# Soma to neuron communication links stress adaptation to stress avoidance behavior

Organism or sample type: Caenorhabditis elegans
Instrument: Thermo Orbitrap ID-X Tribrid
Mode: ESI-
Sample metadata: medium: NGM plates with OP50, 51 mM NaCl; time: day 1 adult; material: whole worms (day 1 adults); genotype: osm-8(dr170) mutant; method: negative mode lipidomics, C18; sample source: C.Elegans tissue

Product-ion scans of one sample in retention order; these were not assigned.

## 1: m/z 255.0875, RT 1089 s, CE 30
173.0452 999

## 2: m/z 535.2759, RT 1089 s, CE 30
59.0140 999
120.0260 623
140.1002 624

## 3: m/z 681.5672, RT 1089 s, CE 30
158.9755 220
309.1814 184
355.3236 213
397.3686 443
405.4465 207
440.4111 463
452.4101 286
510.3853 248
621.6054 999
622.5917 253

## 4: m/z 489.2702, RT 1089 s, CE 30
59.0137 999
61.0175 483
84.9821 503
87.0089 584
102.9813 478
459.3399 499

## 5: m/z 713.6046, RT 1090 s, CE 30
94.7274 195
178.4899 200
653.6224 999

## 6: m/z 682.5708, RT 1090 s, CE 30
71.9883 47
227.2132 53
241.2180 160
253.2172 230
270.2458 120
301.3461 49
351.3630 389
356.0415 48
396.3836 209
397.3688 999
422.4028 93
438.3950 71
440.4105 651
452.4123 568
465.7143 57
622.5923 79

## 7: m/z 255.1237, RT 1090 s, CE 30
255.1237 11
255.1623 8
255.1976 85
255.2326 999

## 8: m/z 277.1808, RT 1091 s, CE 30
59.0139 657
71.0274 239
217.1089 485
234.9265 395
254.3133 251
277.1830 999

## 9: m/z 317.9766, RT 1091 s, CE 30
57.0346 250
59.0138 999
99.0452 428
235.9751 602

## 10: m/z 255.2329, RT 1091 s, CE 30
173.0457 8
255.2327 999

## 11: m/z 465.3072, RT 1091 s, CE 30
59.0138 999
61.9882 151
405.2887 462

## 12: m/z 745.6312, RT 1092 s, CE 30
87.9183 731
249.1771 952
254.0037 768
685.6495 999

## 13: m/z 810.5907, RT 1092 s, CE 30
100.9338 999
158.9754 717
281.2513 402
612.4001 407

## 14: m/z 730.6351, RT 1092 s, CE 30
100.9395 94
121.0293 999
266.1375 82
281.2490 608

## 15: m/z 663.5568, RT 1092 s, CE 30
75.9725 999
84.8034 964
115.2189 820
139.4940 908
165.2627 987
255.1872 911
259.3830 878
262.1789 955

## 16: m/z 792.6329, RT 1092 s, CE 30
136.3348 294
141.0175 999
221.5677 293
244.2484 378
740.0183 360

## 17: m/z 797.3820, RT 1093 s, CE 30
87.0089 960
145.0515 999
185.8745 643
215.0514 663
430.1581 771
449.3052 672
506.7880 865
752.0135 658

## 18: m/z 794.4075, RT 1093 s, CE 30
136.0279 287
141.0171 999
228.0834 298
445.7296 371
777.2448 355

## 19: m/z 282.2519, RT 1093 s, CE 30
78.9303 69
84.2340 60
92.3193 60
96.4702 64
143.3746 61
201.0253 158
282.2523 999

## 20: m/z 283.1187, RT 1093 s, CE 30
201.0253 999

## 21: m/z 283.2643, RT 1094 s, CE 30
201.0253 8
283.2643 999

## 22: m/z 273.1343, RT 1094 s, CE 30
59.0139 997
87.0086 301
213.0774 999
273.1364 840

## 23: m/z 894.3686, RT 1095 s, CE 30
100.9335 999
123.2861 117
138.3347 100
158.9760 566
236.0950 117

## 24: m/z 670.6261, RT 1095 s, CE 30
122.1456 813
137.1465 898
508.4473 894
545.7103 999

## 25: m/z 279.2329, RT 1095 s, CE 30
55.8980 100
279.2325 999

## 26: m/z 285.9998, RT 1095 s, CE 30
59.0139 999
87.8625 215

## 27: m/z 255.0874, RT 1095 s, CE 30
87.0088 616
172.9582 601
173.0452 999

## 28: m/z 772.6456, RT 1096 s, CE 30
98.9075 10
121.0294 999
122.0336 27
129.0867 11
223.2087 15
249.2223 10
254.2501 25
284.2591 13
337.3486 23
365.3416 13
382.3703 14
383.3564 26
408.3850 60
424.3797 18
444.4946 13
602.5876 40
618.5863 12
632.5979 19
650.6106 719
650.7184 12
651.6131 145

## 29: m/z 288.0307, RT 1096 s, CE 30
59.0138 999
66.9221 14
80.8834 15
126.0343 14
141.0481 12
185.9636 47
203.9730 112
227.9740 144
228.9803 35
229.9881 14

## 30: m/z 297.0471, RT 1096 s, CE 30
215.0913 592
297.0467 999

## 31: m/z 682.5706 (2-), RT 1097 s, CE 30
163.4147 28
223.2070 37
249.2232 41
250.2255 36
379.3796 78
380.3793 63
393.1804 26
417.3277 29
490.0709 30
554.7989 27
592.5971 55
620.5971 63
621.6016 258
622.6041 999
623.6036 37

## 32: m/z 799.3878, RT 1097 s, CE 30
87.0089 758
108.8583 286
114.0974 296
145.0510 999
148.9527 398
181.9896 288
514.9895 341
536.6251 362

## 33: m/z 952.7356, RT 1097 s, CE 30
267.2339 999
268.2358 281
523.0355 281
800.9724 286

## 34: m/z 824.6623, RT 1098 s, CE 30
111.0453 33
129.0559 45
141.0172 42
155.0346 56
162.0579 38
173.0454 999
173.0816 83
207.9343 30
217.8586 34
333.0044 37
456.1082 37

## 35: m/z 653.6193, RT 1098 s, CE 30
100.9343 21
109.8600 16
220.7827 16
253.2185 59
254.2199 28
254.2502 22
255.2521 29
338.3521 33
339.3554 32
367.3582 33
368.3602 33
383.3702 15
384.3638 32
385.3628 21
386.3536 16
392.3822 22
409.3899 59
410.3940 104
411.4018 119
422.4034 46
423.4038 62
425.3853 22
426.3887 26
455.9432 20
605.6007 65
617.6056 27
621.5984 28
635.6136 46
653.6208 999

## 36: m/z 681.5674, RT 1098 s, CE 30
100.9342 13
223.2068 61
224.2092 44
249.2229 57
250.2270 40
254.2471 12
335.3331 37
336.3364 39
352.3597 35
353.3594 53
354.3458 41
378.3744 137
379.3778 179
394.3695 25
395.3742 33
397.3718 12
424.4487 10
474.7971 10
573.5805 42
589.5737 51
590.5885 13
591.5895 89
620.5990 73
621.4700 21
621.6027 999
622.6059 62

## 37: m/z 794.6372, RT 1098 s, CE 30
99.0459 139
107.0243 76
141.0170 999
142.0208 127
143.0225 100
143.0357 268
143.0722 60
190.0152 62
253.0191 72
377.7303 65

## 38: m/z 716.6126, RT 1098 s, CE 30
265.0268 668
267.2331 999
445.7484 671
528.5695 655
647.9498 805

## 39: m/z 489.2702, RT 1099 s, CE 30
59.0138 999
62.9402 461
90.0091 521
143.8692 410
156.9492 395
407.7118 430
442.9821 456

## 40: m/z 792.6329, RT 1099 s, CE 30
141.0169 999
168.9533 11
174.9961 14
386.0691 14
650.6037 31
